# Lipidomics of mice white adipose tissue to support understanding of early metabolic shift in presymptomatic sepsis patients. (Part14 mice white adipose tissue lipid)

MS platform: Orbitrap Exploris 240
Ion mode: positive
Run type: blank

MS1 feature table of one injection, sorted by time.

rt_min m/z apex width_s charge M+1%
14.85 1262.393 2.1e5 4 1 117
14.85 908.791 1.6e5 6 1 72
14.85 786.415 1.3e5 4 - -
14.85 913.747 1.3e5 14 1 61
14.85 936.823 6.9e4 4 - -
14.85 769.563 6.5e4 3 - -
14.85 909.555 6.1e4 31 - -
14.85 985.729 5.6e4 17 - -
14.85 624.678 5.6e4 3 - -
14.85 607.459 5.4e4 3 - -
14.85 910.663 5.2e4 14 - -
14.85 1320.454 4.9e4 3 - -
14.86 595.371 6.4e4 16 - -
14.87 551.345 4.9e4 7 - -
14.88 689.569 1.8e5 16 - -
14.88 740.675 1.8e5 15 1 72
14.88 1022.303 1.8e5 3 1 83
14.88 815.596 6.9e4 5 - -
14.89 878.817 1.7e5 7 1 70
14.89 705.546 1.0e5 3 - -
14.89 682.671 7.8e4 3 - -
14.89 964.711 6.8e4 33 - -
14.89 628.464 6.6e4 17 - -
14.89 681.846 6.6e4 12 - -
14.89 885.714 5.9e4 3 - -
14.89 529.414 5.6e4 21 - -
14.89 369.429 5.4e4 43 - -
14.90 726.661 1.1e5 7 - -
14.90 390.401 9.0e4 140 - -
14.90 654.332 7.6e4 58 - -
14.90 450.415 7.3e4 50 - -
14.90 568.348 5.9e4 34 - -
14.90 497.424 5.6e4 44 - -
14.91 660.489 1.2e5 40 - -
14.91 789.574 1.2e5 11 - -
14.91 779.237 1.2e5 10 - -
14.91 695.020 1.1e5 13 - -
14.91 824.735 1.0e5 10 - -
14.91 609.381 9.9e4 12 - -
14.91 571.461 9.7e4 9 - -
